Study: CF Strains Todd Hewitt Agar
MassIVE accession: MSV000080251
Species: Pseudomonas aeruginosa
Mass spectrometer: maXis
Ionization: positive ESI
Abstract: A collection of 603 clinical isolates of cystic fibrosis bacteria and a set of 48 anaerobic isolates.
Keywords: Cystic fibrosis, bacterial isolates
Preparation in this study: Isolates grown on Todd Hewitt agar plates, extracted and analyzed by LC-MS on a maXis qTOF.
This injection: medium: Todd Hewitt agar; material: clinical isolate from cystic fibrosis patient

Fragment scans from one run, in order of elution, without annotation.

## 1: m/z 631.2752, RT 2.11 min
strong (>30%): 263.107 166.051
medium (5-30%): 631.273 613.256 584.117 567.268 555.070 516.850 412.135 412.074 404.139 392.156 374.132 356.108 353.037 351.169 291.158 284.179 280.145 266.106 265.107 264.106 251.138 241.134 240.138 223.112 199.106 183.111

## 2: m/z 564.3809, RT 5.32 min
strong (>30%): 564.382 528.261 512.228 486.470 476.194 441.074 428.144 427.277 414.754 374.945 324.150 318.910 245.133 220.095 214.123 186.146 179.063 177.052
medium (5-30%): 444.072 372.179 362.854 341.212 314.981 301.010 233.102 182.103 169.017 83.066

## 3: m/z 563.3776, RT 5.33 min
strong (>30%): 563.376
medium (5-30%): 491.216 480.246 456.062 441.721 412.385 393.922 382.011 368.899 365.140 359.118 351.042 326.951 326.175 319.336 308.048 294.936 291.101 250.179 237.092 230.119 218.018 172.863 169.128 151.072 149.024 145.095 86.095

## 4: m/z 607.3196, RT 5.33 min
strong (>30%): 365.209 230.113
medium (5-30%): 569.015 473.257 467.102 457.549 441.955 409.468 409.029 405.055 395.051 393.208 366.231 344.182 338.214 338.170 337.655 337.223 314.935 303.127 250.179 217.138 215.162 201.072 184.148 151.014 136.074 85.953

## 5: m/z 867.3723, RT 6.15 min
strong (>30%): 454.169 453.167
medium (5-30%): 455.167

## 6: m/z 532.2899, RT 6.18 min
strong (>30%): 438.196 437.195
medium (5-30%): 521.751 461.213 439.196 437.869 437.835 437.259 396.209 395.248 384.267 366.863 364.973 351.981 348.929 311.189 307.166 306.988 199.084 190.794 183.148 158.116 135.078 124.043 120.086 119.084 107.084 105.074

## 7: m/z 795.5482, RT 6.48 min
strong (>30%): 795.538
medium (5-30%): 793.276 791.592 768.198 698.019 685.440 676.098 629.919 623.752 611.121 610.920 608.093 577.019 565.119 549.865 547.466 543.942 516.208 513.214 477.179 341.204 320.057 295.151 185.179 184.992 142.945 135.004 116.072

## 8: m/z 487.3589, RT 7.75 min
strong (>30%): 487.360
medium (5-30%): 455.178 427.259 427.218 419.133 398.182 383.223 371.174 350.311 341.317 303.906 301.137 297.203 288.002 283.271 280.984 280.937 268.959 247.844 245.076 210.124 200.981 176.069 175.031 123.115

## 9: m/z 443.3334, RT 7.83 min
strong (>30%): 443.331
medium (5-30%): 406.079 386.198 364.157 341.325 340.319 328.166 309.179 302.093 301.133 300.154 287.911 283.259 283.171 280.874 259.088 254.184 251.129 239.128 233.147 229.133 211.038 199.075 162.057 159.077 149.133 132.098 53.072

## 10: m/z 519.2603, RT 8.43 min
strong (>30%): 519.259
medium (5-30%): 517.364 516.367 504.307 501.285 487.429 449.222 419.229 406.347 394.307 365.181 363.169 354.262 349.155 309.109 308.145 307.105 284.262 254.139 251.044 250.716 223.998 186.944 181.004 171.999 132.098 114.086 105.073

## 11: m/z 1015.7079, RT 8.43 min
strong (>30%): 686.436 685.433
medium (5-30%): 687.443
weak (<5%): 670.201 353.261

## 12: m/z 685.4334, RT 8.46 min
strong (>30%): 685.435 353.264
medium (5-30%): 367.285 354.269

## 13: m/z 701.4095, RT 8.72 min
strong (>30%): 660.289 659.290
medium (5-30%): 701.406 678.306 663.124 662.289 661.293 659.453 583.262 565.870 551.314 545.565 537.253 510.653 464.715 415.239 371.185 369.800 357.138 324.908 284.269 268.089 252.081 239.159 217.158 209.082 189.160 160.996

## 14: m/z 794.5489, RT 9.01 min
strong (>30%): 665.455 664.461 663.452 607.386 551.323 250.174 221.174
medium (5-30%): 721.202 661.595 646.769 608.402 558.259 552.328 495.268 417.044 409.306 402.147 236.160 222.175 206.152 184.892 163.107 150.092 132.101 130.157 130.104 86.097 81.017

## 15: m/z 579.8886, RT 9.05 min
strong (>30%): 368.350 123.117
medium (5-30%): 577.340 576.398 559.396 533.325 496.282 495.424 441.324 435.343 405.190 401.135 398.230 371.684 369.354 335.259 320.904 311.326 311.291 233.120 224.136 221.122 210.995 203.126 202.965 174.088 131.029 87.042

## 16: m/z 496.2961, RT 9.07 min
strong (>30%): 496.296
medium (5-30%): 494.567 453.344 451.251 436.094 411.691 408.169 393.767 368.353 360.249 355.203 351.257 335.339 331.937 293.207 291.986 256.917 254.241 246.903 190.045 184.891 183.177 167.022 162.049 156.095 135.043 120.079 110.073

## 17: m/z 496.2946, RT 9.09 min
strong (>30%): 496.293
medium (5-30%): 494.601 494.481 479.096 475.287 457.234 449.344 438.359 419.304 417.304 413.301 410.860 392.151 357.147 351.280 341.215 331.991 314.977 313.005 284.135 270.988 250.254 241.158 218.220 203.106 171.023 91.102 87.042

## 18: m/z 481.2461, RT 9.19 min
strong (>30%): 481.247
medium (5-30%): 479.487 479.387 479.226 456.320 453.242 440.259 434.994 428.447 426.191 425.188 423.222 381.691 362.307 343.141 335.157 332.288 318.103 302.183 284.296 275.077 270.046 259.127 221.225 212.824 189.105 149.022 107.086

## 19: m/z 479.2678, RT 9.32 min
strong (>30%): 479.266
medium (5-30%): 477.378 476.328 441.373 439.296 414.268 408.261 313.135 274.181 262.997 259.248 227.035 195.034 181.087 163.109 149.131 139.872 129.072 119.092 115.076
weak (<5%): 458.076 390.869 363.159 348.320 343.149 314.117 195.081 141.053

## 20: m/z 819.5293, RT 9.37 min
strong (>30%): 685.435
medium (5-30%): 803.020 763.224 686.438 647.613 535.352 486.658 482.915 463.256 431.820 401.135 399.202 393.878 373.768 357.142 352.798 330.013 308.051 284.890 278.215 232.025 205.106 169.151 165.098 158.091 157.082 150.177 133.085

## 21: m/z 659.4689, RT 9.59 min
strong (>30%): 659.467 551.325 495.264
medium (5-30%): 655.938 607.614 607.391 603.368 559.364 552.328 503.122 489.052 439.204 435.294 431.268 383.174 383.145 371.210 337.166 284.988 273.163 273.130 198.117 176.999 176.069 175.061 164.907 156.931 133.093

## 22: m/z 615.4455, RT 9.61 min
strong (>30%): 615.445
medium (5-30%): 612.932 606.409 552.329 552.278 479.314 478.314 457.307 453.273 450.286 409.778 324.261 311.289 286.036 284.961 283.262 221.137 215.177 181.077 177.116 175.076 166.094 160.070 133.099 131.070 118.973 89.061 87.044

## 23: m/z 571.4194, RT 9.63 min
strong (>30%): 571.414
medium (5-30%): 569.472 569.360 568.549 567.338 487.189 477.167 439.318 403.201 397.283 375.199 347.153 284.944 284.300 275.243 265.175 238.213 233.138 230.110 215.136 209.081 197.111 193.049 155.096 133.085 124.979 102.067 95.089

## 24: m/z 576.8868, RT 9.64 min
strong (>30%): 576.889 538.312 537.310
medium (5-30%): 575.313 575.244 573.348 552.348 543.094 539.318 515.323 497.320 442.336 425.339 376.379 363.323 357.335 347.135 335.176 257.214 255.140 233.114 210.133 206.141 182.951 151.109 144.074 101.056 85.102

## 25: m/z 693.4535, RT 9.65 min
strong (>30%): 693.455
medium (5-30%): 691.450 551.494 505.351 437.213 227.127 211.094
weak (<5%): 691.586 691.508 552.507 550.447 549.478 506.348 505.416 489.336 484.363 483.369 438.217 381.777 353.220 249.108 242.293 190.110 189.114 162.909 140.068 125.137 87.043

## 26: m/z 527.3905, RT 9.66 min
strong (>30%): 527.390
medium (5-30%): 525.389 525.283 525.208 524.356 492.468 464.510 410.184 387.289 365.170 357.015 353.149 347.134 317.264 312.295 243.119 233.147 221.137 204.150 197.050 196.963 189.122 153.031 118.981 117.053 96.088 95.085 80.945

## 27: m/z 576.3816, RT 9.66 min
strong (>30%): 576.382 573.434 537.309
medium (5-30%): 574.419 574.342 565.383 561.302 541.505 538.318 528.388 499.250 473.400 461.302 445.241 427.288 413.261 389.888 376.409 371.163 322.212 286.213 271.309 210.118 207.106 188.107 179.105 176.064 125.139

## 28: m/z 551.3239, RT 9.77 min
strong (>30%): 551.324
medium (5-30%): 521.237 421.305 407.791 401.269 393.735 335.153 315.298 311.189 291.171 219.096 199.128 175.107 163.109 142.869 123.119 117.009 88.087
weak (<5%): 549.336 431.105 391.297 363.311 359.196 327.202 326.303 305.283 273.162 133.083

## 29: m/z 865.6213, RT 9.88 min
strong (>30%): 865.625
medium (5-30%): 863.584 863.475 862.423 861.645 844.634 802.963 703.033 665.414 559.217 511.076 468.232 465.938 456.180 425.080 421.310 401.389 364.164 338.104 301.199 266.166 261.179 233.175 200.131 135.103 133.086 122.106 102.063

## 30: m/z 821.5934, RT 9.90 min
strong (>30%): 821.592
medium (5-30%): 819.382 805.325 728.947 685.427 679.441 669.677 603.415 577.509 547.424 539.342 538.918 504.687 481.335 453.793 445.367 429.283 387.137 381.311 373.983 273.168 226.942 194.117 188.063 177.118 175.135 165.090 133.089

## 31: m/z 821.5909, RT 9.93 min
strong (>30%): 821.597
medium (5-30%): 819.584 818.922 808.455 762.501 696.812 649.325 561.495 486.496 466.793 453.158 448.873 439.080 429.255 425.306 390.343 354.016 347.153 337.099 307.163 305.159 295.147 290.179 245.114 197.080 165.091 123.042 112.082

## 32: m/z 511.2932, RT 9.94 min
strong (>30%): 511.292
medium (5-30%): 509.328 509.302 509.110 508.283 495.309 473.322 429.296 379.191 361.299 311.295 283.260 277.066 270.308 257.265 256.268 253.162 249.798 241.038 225.098 218.068 195.076 184.891 173.078 166.914 133.087 122.102 84.089

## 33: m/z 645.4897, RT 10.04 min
strong (>30%): 645.487
medium (5-30%): 643.625 625.847 610.510 601.344 588.443 550.454 535.319 533.361 517.305 507.137 429.274 423.241 409.132 335.273 296.172 271.121 265.194 256.952 235.135 221.136 211.041 181.087 179.115 155.086 140.906 98.990 86.095

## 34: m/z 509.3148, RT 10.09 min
strong (>30%): 509.313 507.325
medium (5-30%): 490.295 467.325 457.279 445.765 401.213 396.684 378.305 377.223 339.257 322.030 316.981 300.213 284.179 283.255 282.335 269.866 256.258 198.963 198.078 195.123 175.144 152.090 133.087 126.104 89.058 86.099

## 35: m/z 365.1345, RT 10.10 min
strong (>30%): 362.153 350.364 349.311 347.138 309.854 307.207 290.294 269.152 257.220 216.921 183.186 182.892 168.067 166.160 141.131 107.964 105.071

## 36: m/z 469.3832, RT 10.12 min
strong (>30%): 469.385
medium (5-30%): 467.536 466.545 454.378 452.448 449.796 428.317 419.215 415.475 355.080 354.327 311.291 293.701 283.265 271.129 257.839 235.088 212.241 202.093 198.974 191.825 172.117 165.068 154.088 140.070 125.097 123.117 99.117

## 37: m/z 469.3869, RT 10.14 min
strong (>30%): 469.385
medium (5-30%): 466.352 453.477 370.199 348.115 254.246 197.114 110.061
weak (<5%): 467.447 467.334 463.843 452.474 417.370 403.388 379.858 337.196 305.069 298.158 264.024 261.710 242.956 219.200 209.192 191.239 176.064 150.133 146.115 132.101

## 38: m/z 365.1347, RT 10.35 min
strong (>30%): 349.348 284.329 284.285 267.279 256.082 247.056 217.046 187.836 184.886 184.168 183.182 161.018 158.967 149.055 112.995 95.097 90.976

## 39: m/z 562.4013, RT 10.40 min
strong (>30%): 475.295 419.231 364.174 363.172 327.340 310.309 282.277
medium (5-30%): 560.528 560.383 559.443 559.381 515.325 506.919 476.298 431.267 419.406 389.224 370.795 309.327 308.116 307.103 299.301 295.831 271.184 255.772 251.054 226.966 185.154

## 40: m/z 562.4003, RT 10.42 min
strong (>30%): 559.512 559.384 364.171 363.173 310.308 282.278
medium (5-30%): 560.504 560.393 499.276 477.209 475.299 457.286 419.228 371.224 363.209 350.196 327.346 311.315 309.323 307.102 299.307 281.291 275.206 253.054 251.049 217.105 107.966 98.909

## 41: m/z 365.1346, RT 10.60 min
strong (>30%): 365.140 363.334 349.334 343.097 338.335 324.686 322.212 318.387 263.236 184.891 183.181 136.076
medium (5-30%): 241.174 162.133

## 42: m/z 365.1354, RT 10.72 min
strong (>30%): 363.314 363.200 363.166 349.322 324.313 309.112 243.100 212.226 184.883 184.165 183.182 176.063 158.970 156.177 153.070 141.048 107.082 98.934 97.102

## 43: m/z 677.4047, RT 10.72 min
strong (>30%): 677.405 675.433
medium (5-30%): 675.522 674.536 643.414 631.399 621.498 608.414 589.557 523.040 449.263 419.230 415.915 409.277 408.063 379.324 371.200 364.167 344.826 309.818 265.252 255.164 227.124 166.093 117.097 115.088 98.062 97.096

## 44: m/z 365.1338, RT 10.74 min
strong (>30%): 363.159 359.381 358.910 349.322 297.974 284.289 268.301 268.210 266.244 263.297 254.292 233.216 230.978 227.082 225.107 206.894 205.068 199.128 184.884 183.186 181.065 162.046 107.087 105.065 100.118

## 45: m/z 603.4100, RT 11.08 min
strong (>30%): 603.410
medium (5-30%): 601.561 601.515 601.464 601.348 600.924 559.449 540.956 515.428 506.343 490.323 431.396 408.254 389.841 389.339 385.216 383.275 364.287 346.798 311.099 298.972 273.248 265.175 260.926 251.161 235.125 176.065 118.161

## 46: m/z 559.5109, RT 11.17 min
strong (>30%): 559.511
medium (5-30%): 557.420 555.058 535.078 528.340 489.273 469.311 391.151 384.866 376.168 357.133 279.010 241.108 238.046 230.981 216.917 208.171 193.070 175.038 161.079 158.962 137.128 126.962 124.080 118.974 111.078 106.962 97.069

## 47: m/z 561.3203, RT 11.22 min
strong (>30%): 561.320 559.510
medium (5-30%): 559.379 558.459 537.367 516.331 515.323 505.361 474.390 378.911 371.170 327.338 309.338 304.978 299.297 293.081 290.263 282.276 257.149 249.864 227.121 210.049 209.021 162.011 151.145 110.104 90.978 86.093

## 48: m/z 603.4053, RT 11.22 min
strong (>30%): 603.402 601.447
medium (5-30%): 601.542 601.493 601.402 600.525 592.622 568.345 560.237 489.388 487.415 479.051 440.517 438.184 384.964 359.207 333.183 319.036 276.064 226.949 219.926 216.921 211.049 177.107 176.071 117.100 101.063 93.001

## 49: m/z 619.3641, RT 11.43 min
strong (>30%): 619.361
medium (5-30%): 617.464 617.407 617.372 616.632 580.529 558.028 555.519 554.451 539.333 505.952 499.360 421.114 406.123 371.163 363.220 357.146 345.196 294.280 290.219 283.834 274.926 260.088 226.951 209.991 176.061 165.085 157.088

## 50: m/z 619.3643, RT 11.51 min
strong (>30%): 619.362
medium (5-30%): 615.580 576.960 575.376 573.371 467.191 386.984 385.171 379.210 371.105 336.257 331.998 327.349 323.158 314.885 296.843 275.965 248.292 245.998 242.939 229.106 216.924 210.049 176.068 175.155 138.128 132.981 127.038

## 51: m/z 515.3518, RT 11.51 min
strong (>30%): 515.349
medium (5-30%): 513.399 512.517 445.291 369.150 364.744 362.830 349.188 343.023 313.212 301.295 291.151 283.254 271.164 261.220 256.268 243.020 226.951 210.049 189.015 182.099 177.065 176.061 175.953 175.030 162.049 161.026 81.069
